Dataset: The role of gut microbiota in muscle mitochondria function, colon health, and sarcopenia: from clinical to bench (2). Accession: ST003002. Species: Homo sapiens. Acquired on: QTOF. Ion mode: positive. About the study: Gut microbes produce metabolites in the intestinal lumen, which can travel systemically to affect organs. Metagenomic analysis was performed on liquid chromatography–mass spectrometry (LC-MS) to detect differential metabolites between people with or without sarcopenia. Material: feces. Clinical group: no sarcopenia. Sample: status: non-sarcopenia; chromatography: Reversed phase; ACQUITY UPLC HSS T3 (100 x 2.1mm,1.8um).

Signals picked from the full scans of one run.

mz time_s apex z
174.112 152 2.5e3 -
286.144 152 4.2e3 1
160.134 153 2.5e3 -
265.155 153 3.5e3 1
259.202 154 1.9e3 -
310.165 156 1.9e3 1
245.186 157 7.4e3 1
319.136 157 2.7e3 -
228.134 157 2.4e3 -
387.191 158 2.9e3 1
327.204 159 2.5e5 1
349.185 159 8.1e3 1
305.157 160 1.0e4 1
300.202 160 6.6e3 -
283.175 160 5.2e3 1
243.146 160 2.4e3 1
273.218 162 4.6e3 1
201.160 163 1.1e4 1
223.142 163 3.2e3 -
170.129 163 2.7e3 -
326.218 163 2.2e3 -
314.175 164 2.2e3 1
242.150 164 2.2e3 -
287.207 164 2.1e3 1
245.186 166 1.4e4 1
114.092 166 2.9e3 -
210.113 166 1.9e3 -
224.033 166 1.9e3 -
301.212 167 2.1e3 -
144.081 168 1.3e5 1
161.108 168 1.0e4 1
455.265 170 7.5e3 1
295.165 170 2.1e4 1
317.147 170 7.0e3 1
277.155 170 2.8e3 1
130.159 170 2.0e3 -
360.202 172 3.1e3 1
344.228 173 1.3e4 1
349.183 173 8.2e3 1
327.202 173 3.4e3 1
291.173 174 2.5e3 1
234.133 176 5.3e3 1
256.116 176 2.5e3 -
273.217 176 3.1e3 1
191.155 176 1.8e3 -
263.139 177 3.7e3 1
162.055 177 1.7e3 -
266.175 178 1.9e3 -
245.186 180 9.6e3 1
273.180 180 2.3e3 -
371.196 181 7.6e3 1
110.065 182 1.2e4 1
185.098 182 2.5e3 -
82.070 182 1.9e3 -
229.097 184 3.5e3 1
221.165 184 2.0e3 -
402.233 184 1.9e3 -
388.254 185 3.8e4 1
393.209 185 2.0e4 1
231.113 185 1.0e4 1
158.096 185 4.0e3 1
371.227 185 2.9e3 1
409.183 185 2.7e3 1
194.154 185 1.9e3 -
275.139 185 6.7e3 1
185.107 185 2.6e3 -
279.170 186 2.5e3 1
235.097 188 2.5e3 1
356.185 189 4.9e3 1
231.113 190 2.8e3 -
252.123 191 6.3e3 1
340.259 194 4.9e3 1
362.241 194 2.2e3 1
446.259 194 2.4e3 1
432.281 195 1.2e5 1
437.236 195 4.9e4 1
371.197 195 1.6e4 1
453.209 195 6.7e3 1
256.166 195 4.4e3 1
415.254 195 4.2e3 1
287.233 195 8.1e3 1
269.175 195 2.7e3 1
245.096 197 2.1e3 -
332.207 197 1.1e4 1
235.182 199 8.4e5 1
86.097 199 3.8e4 1
257.163 199 3.6e3 1
287.233 201 2.8e3 1
279.170 202 2.5e3 1
342.169 202 1.9e3 -
476.307 203 1.7e5 1
481.262 203 6.0e4 1
497.235 203 8.6e3 1
459.279 203 2.7e3 1
490.285 203 1.9e3 -
184.144 206 1.2e4 1
183.092 206 5.4e3 -
199.144 206 1.9e3 -
254.137 207 1.8e3 -
495.295 210 1.9e3 1
520.334 211 1.7e5 1
525.288 211 5.1e4 1
541.262 211 8.3e3 1
245.186 211 1.9e3 -
426.136 212 2.4e4 1
146.060 212 2.0e4 1
214.048 212 6.6e3 1
192.066 212 5.9e3 1
267.120 212 4.6e3 1
230.013 212 2.8e3 -
351.193 212 3.5e4 1
174.055 212 2.3e3 -
447.281 212 2.3e3 1
218.129 212 2.3e3 -
323.160 214 5.5e3 1
345.142 214 2.8e3 1
453.343 217 2.8e3 1
475.325 217 1.9e3 1
564.359 218 1.2e5 1
569.314 218 3.7e4 1
585.287 218 5.3e3 1
396.125 218 3.3e3 1
256.166 219 1.9e3 1
323.160 221 3.3e3 1
345.142 221 3.1e3 1
182.081 221 1.7e3 -
648.379 221 1.8e3 1
355.202 223 1.4e5 1
301.249 223 5.7e3 1
608.385 224 6.5e4 1
613.340 224 1.7e4 1
270.182 224 7.7e3 1
629.313 224 2.6e3 1
692.405 227 1.9e3 1
652.411 230 3.0e4 1
301.249 230 1.1e4 1
657.366 230 7.4e3 1
471.153 231 4.1e3 1
185.052 232 2.6e3 -
736.430 232 1.9e3 1
235.107 234 2.9e3 -
257.090 234 2.6e3 -
307.165 234 1.8e3 -
696.436 235 1.2e4 1
701.391 235 3.1e3 1
408.126 236 1.9e5 1
815.241 236 5.0e3 1
235.080 236 1.9e3 -
350.196 237 2.4e3 -
370.067 238 1.4e5 1
259.202 238 1.8e3 -
740.462 239 5.9e3 1
351.193 240 3.3e3 1
394.212 240 2.8e3 1
307.165 240 2.3e3 1
302.138 241 2.6e3 1
437.193 241 4.9e3 1
213.159 241 2.4e3 -
784.488 244 2.4e3 1
146.060 244 1.6e4 1
130.065 244 3.2e3 -
359.158 246 9.4e3 1
337.175 246 6.4e3 1
182.081 246 6.1e3 -
164.071 246 3.2e3 -
243.091 247 3.0e3 -
428.218 248 2.1e3 1
395.290 249 1.9e3 1
607.311 250 6.0e3 1
455.159 250 2.0e3 1
312.144 251 1.9e3 -
335.199 253 3.2e5 1
207.092 253 1.2e4 1
307.191 253 3.4e3 1
218.212 257 8.3e3 1
383.265 257 4.0e3 1
455.160 258 4.6e4 1
722.374 259 3.8e3 1
301.105 260 2.3e3 -
107.070 261 4.6e3 1
89.060 261 4.4e3 -
261.101 261 3.1e3 1
185.115 261 6.8e4 1
163.133 261 1.2e4 1
468.249 262 2.7e4 1
337.175 263 3.4e3 1
359.157 263 3.3e3 1
262.238 264 2.1e3 -
281.005 265 6.1e3 1
455.159 266 2.4e3 1
324.146 268 2.1e3 1
237.154 269 9.1e4 1
178.117 269 2.3e4 1
259.135 269 1.1e4 1
177.110 269 1.1e4 -
473.299 269 9.9e3 1
236.147 269 2.7e3 -
210.112 270 2.1e3 -
418.213 273 4.1e4 1
384.082 276 2.1e3 1
